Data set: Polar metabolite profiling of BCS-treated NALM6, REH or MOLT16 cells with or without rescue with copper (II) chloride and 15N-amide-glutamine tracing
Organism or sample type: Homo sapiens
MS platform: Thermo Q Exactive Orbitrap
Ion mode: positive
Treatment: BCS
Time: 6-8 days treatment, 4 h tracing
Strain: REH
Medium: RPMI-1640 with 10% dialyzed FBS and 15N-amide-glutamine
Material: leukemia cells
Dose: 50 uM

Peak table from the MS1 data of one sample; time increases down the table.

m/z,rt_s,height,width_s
506.958,750,2.0e5,18
371.012,750,1.7e5,20
507.110,750,1.2e5,33
461.104,750,9.1e4,21
485.986,752,5.9e5,17
483.991,752,5.0e5,17
484.989,752,3.6e5,17
353.002,752,2.3e5,18
507.955,753,3.6e5,18
505.959,753,2.1e5,18
266.050,756,1.5e5,15
249.024,756,9.3e4,14
342.041,756,8.6e4,17
993.103,756,7.3e4,53
710.074,758,3.6e5,62
248.040,758,2.6e5,15
378.065,758,2.2e5,21
271.005,758,1.4e5,12
400.087,758,1.3e5,17
230.092,758,1.1e5,35
306.092,759,5.2e5,14
189.160,759,4.2e5,21
361.039,759,3.7e5,20
709.787,759,3.4e5,36
383.021,759,3.4e5,15
308.090,759,3.1e5,38
263.087,759,1.8e5,14
302.242,759,1.3e5,283
370.075,759,9.3e4,15
335.071,759,8.6e4,17
398.994,759,7.1e4,17
328.074,761,4.7e5,12
709.931,761,4.0e5,61
228.098,761,2.4e5,30
827.920,761,2.2e5,24
710.503,761,1.6e5,38
285.155,761,1.4e5,44
493.094,761,1.2e5,29
344.048,761,9.7e4,11
710.646,761,9.2e4,57
710.217,762,3.6e5,50
359.057,762,2.8e5,89
828.087,762,2.8e5,18
993.704,762,2.2e5,51
403.060,762,1.7e5,15
234.077,762,1.5e5,18
425.043,762,1.1e5,14
392.081,762,7.7e4,20
306.044,762,7.1e4,27
710.360,764,2.6e5,58
993.304,764,1.7e5,62
284.991,764,1.4e5,20
828.755,764,1.1e5,20
280.113,764,7.6e4,14
828.254,765,2.7e5,17
621.315,765,1.8e5,65
345.049,765,1.0e5,18
259.938,765,8.8e4,18
440.943,765,8.6e4,15
176.140,765,7.1e4,30
243.964,767,6.7e5,18
424.101,767,6.1e5,12
407.042,767,3.1e5,29
828.421,767,2.0e5,15
464.940,767,1.2e5,15
463.071,767,1.1e5,18
304.022,767,1.0e5,21
362.036,767,8.9e4,17
320.000,767,8.8e4,21
232.042,767,7.6e4,38
828.921,767,7.5e4,18
480.098,768,3.1e5,20
402.086,768,3.1e5,35
993.504,768,2.4e5,39
993.905,768,1.9e5,41
621.440,768,1.9e5,71
621.190,768,1.8e5,30
485.053,768,1.7e5,17
994.104,768,1.5e5,29
321.044,768,1.2e5,35
343.026,768,9.2e4,24
994.305,768,9.2e4,48
483.973,768,7.7e4,17
407.984,768,7.3e4,30
710.788,768,7.2e4,30
333.092,770,2.4e5,15
369.248,771,1.3e5,23
334.076,773,3.2e5,15
115.087,773,2.2e5,18
116.071,774,8.4e5,21
406.058,776,1.6e5,57
453.954,776,9.3e4,39
709.644,777,1.6e5,32
536.007,779,1.3e5,26
162.962,780,2.1e5,29
180.972,780,1.0e5,21
446.094,780,9.2e4,21
253.103,782,4.0e5,37
412.940,782,1.1e5,38
390.958,785,2.1e5,35
621.816,785,7.8e4,47
339.054,787,1.3e5,15
621.691,790,9.6e4,70
523.999,791,7.6e5,18
545.966,791,2.2e5,18
317.049,791,1.1e5,17
421.108,791,1.0e5,12
444.079,791,9.8e4,17
526.990,793,5.8e5,17
345.044,793,5.4e5,17
401.010,793,5.4e5,17
621.565,793,1.7e5,68
482.114,793,1.6e5,15
586.993,793,1.5e5,17
407.019,793,1.5e5,18
386.071,793,1.4e5,17
589.984,793,1.3e5,18
184.944,793,1.2e5,32
563.974,793,9.2e4,18
599.065,793,8.5e4,14
562.992,793,7.5e4,15
358.075,793,7.5e4,18
566.967,793,7.1e4,18
548.960,794,1.6e5,20
278.134,794,9.9e4,29
327.033,794,9.0e4,17
171.029,794,7.9e4,17
347.071,797,6.9e5,15
755.129,799,1.0e5,32
286.055,799,7.5e4,18
369.052,800,2.1e5,14
513.120,802,7.9e4,17
161.129,803,6.0e5,21
144.102,803,2.7e5,23
520.105,803,1.6e5,18
111.092,805,2.7e5,501
457.074,805,1.4e5,14
331.028,806,1.2e5,17
366.065,808,7.2e5,17
371.021,809,4.1e5,17
393.003,811,1.2e5,18
348.055,811,1.0e5,18
491.084,813,8.3e4,21
234.982,825,2.1e5,14
172.982,825,9.2e4,23
347.071,832,2.6e5,17
714.639,834,1.5e5,26
474.085,834,1.5e5,52
779.604,835,8.2e4,24
422.035,835,7.2e4,14
304.065,837,9.3e5,14
366.039,837,7.2e5,15
276.070,837,3.9e5,14
194.045,837,3.4e5,14
212.056,837,2.5e5,14
388.021,837,2.0e5,17
258.060,837,1.7e5,15
687.106,837,1.5e5,11
441.134,837,1.3e5,12
382.013,837,9.7e4,17
407.053,837,9.6e4,12
555.145,837,9.1e4,9
714.473,837,7.0e4,29
286.055,838,2.4e5,14
380.128,838,1.5e5,12
714.723,838,1.3e5,14
190.050,838,1.2e5,501
714.890,838,9.1e4,27
779.514,838,7.5e4,14
246.181,840,6.5e5,20
476.196,840,1.5e5,12
468.181,840,1.4e5,11
385.071,840,8.7e4,15
203.103,843,1.7e5,47
530.081,843,1.1e5,15
714.973,843,9.4e4,20
715.055,843,8.0e4,11
129.102,845,1.5e5,27
84.081,845,9.3e4,23
191.077,845,9.2e4,21
443.094,845,7.1e4,35
154.124,846,2.2e5,21
137.117,846,1.3e5,20
403.047,846,8.6e4,23
154.130,846,7.5e4,21
199.091,848,1.7e5,18
136.100,849,1.2e5,21
177.109,849,1.1e5,21
90.095,849,1.1e5,21
146.165,851,6.9e5,37
146.165,855,6.8e5,12
507.055,857,1.2e5,20
70.065,863,1.0e5,9
371.021,867,1.2e5,17
101.071,870,9.3e5,26
315.173,870,1.7e5,343
205.086,870,8.3e4,448
621.190,872,1.1e5,15
714.555,872,9.9e4,21
366.065,874,2.0e5,18
